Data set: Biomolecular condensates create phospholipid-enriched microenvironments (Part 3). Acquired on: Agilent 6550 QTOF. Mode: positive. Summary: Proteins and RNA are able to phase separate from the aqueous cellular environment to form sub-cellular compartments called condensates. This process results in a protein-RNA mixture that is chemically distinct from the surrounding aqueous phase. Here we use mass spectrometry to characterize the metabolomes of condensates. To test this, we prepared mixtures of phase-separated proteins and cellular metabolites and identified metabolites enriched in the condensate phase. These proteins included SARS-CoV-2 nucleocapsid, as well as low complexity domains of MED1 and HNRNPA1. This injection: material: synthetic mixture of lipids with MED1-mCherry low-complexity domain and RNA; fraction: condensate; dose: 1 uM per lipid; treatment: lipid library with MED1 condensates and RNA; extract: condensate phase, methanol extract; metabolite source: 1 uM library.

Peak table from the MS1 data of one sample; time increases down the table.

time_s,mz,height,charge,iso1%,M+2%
119,111.044,1.5e4,-,-,-
119,219.103,1.3e4,-,-,-
119,285.133,1.3e4,-,-,-
119,232.156,1.3e4,-,-,-
119,295.262,1.2e4,-,-,-
119,370.333,1.1e4,-,-,-
119,356.318,1.1e4,-,-,-
119,282.279,1.1e4,-,-,-
119,388.304,9.8e3,-,-,-
119,269.176,9.7e3,-,-,-
119,275.257,9.6e3,-,-,-
120,227.181,4.3e4,-,-,-
120,241.182,3.2e4,-,-,-
120,355.285,1.6e4,-,-,-
120,198.185,1.6e4,-,-,-
120,211.132,1.6e4,-,-,-
120,223.168,1.6e4,-,-,-
120,258.207,1.5e4,-,-,-
120,197.153,1.4e4,-,-,-
120,209.188,1.3e4,-,-,-
120,342.304,1.3e4,-,-,-
120,254.212,1.2e4,-,-,-
120,281.209,1.1e4,-,-,-
120,374.291,1.1e4,-,-,-
120,322.295,1.1e4,-,-,-
120,179.106,1.1e4,-,-,-
120,274.202,1.0e4,-,-,-
120,185.153,9.6e3,-,-,-
121,354.229,4.4e4,-,-,-
121,219.137,4.1e4,-,-,-
121,371.314,3.0e4,-,-,-
121,230.175,2.9e4,-,-,-
121,283.226,2.8e4,-,-,-
121,368.255,2.7e4,1,32,-
121,213.149,2.5e4,-,-,-
121,341.305,2.4e4,-,-,-
121,239.156,2.4e4,-,-,-
121,313.237,2.4e4,-,-,-
121,301.141,2.1e4,-,-,-
121,309.171,1.9e4,-,-,-
121,253.215,1.8e4,-,-,-
121,339.289,1.7e4,-,-,-
121,89.070,1.7e4,-,-,-
121,341.196,1.6e4,-,-,-
121,325.309,1.5e4,-,-,-
121,259.156,1.5e4,-,-,-
121,307.202,1.5e4,-,-,-
121,341.270,1.5e4,-,-,-
121,255.125,1.3e4,-,-,-
121,353.304,1.3e4,-,-,-
121,165.090,1.3e4,-,-,-
121,383.351,1.2e4,-,-,-
121,254.141,1.2e4,-,-,-
121,309.279,1.2e4,-,-,-
121,256.194,1.2e4,-,-,-
121,386.327,1.1e4,-,-,-
121,360.274,1.1e4,-,-,-
121,537.419,1.1e4,-,-,-
121,283.189,1.1e4,-,-,-
121,367.357,1.0e4,-,-,-
121,685.566,9.6e3,-,-,-
121,181.159,9.5e3,-,-,-
121,207.136,9.4e3,-,-,-
121,382.989,8.4e3,-,-,-
122,276.195,4.4e4,-,-,-
122,325.273,2.2e4,-,-,-
122,383.983,2.1e4,-,-,-
122,314.272,1.7e4,-,-,-
122,585.430,1.5e4,-,-,-
122,330.265,1.4e4,-,-,-
122,372.316,1.4e4,-,-,-
122,354.285,1.3e4,-,-,-
122,369.336,1.3e4,-,-,-
122,214.122,1.1e4,-,-,-
122,305.271,1.1e4,-,-,-
122,186.113,9.5e3,-,-,-
122,922.010,8.2e3,-,-,-
123,148.060,4.1e4,-,-,-
123,312.190,3.7e4,-,-,-
123,312.211,2.8e4,-,-,-
123,267.124,1.9e4,-,-,-
123,302.197,1.3e4,-,-,-
123,604.471,9.6e3,-,-,-
123,123.044,9.3e3,-,-,-
123,902.395,9.2e3,-,-,-
124,212.164,3.5e4,-,-,-
124,249.185,1.5e4,-,-,-
124,357.296,1.3e4,-,-,-
124,569.438,1.2e4,-,-,-
124,353.340,1.1e4,-,-,-
124,355.231,1.1e4,-,-,-
124,114.091,1.1e4,-,-,-
125,832.636,4.0e4,1,50,-
125,328.211,1.8e4,-,-,-
125,367.991,1.7e4,-,-,-
125,250.130,1.4e4,-,-,-
125,656.530,1.4e4,-,-,-
125,935.644,1.2e4,-,-,-
125,191.102,1.0e4,-,-,-
125,399.345,9.8e3,-,-,-
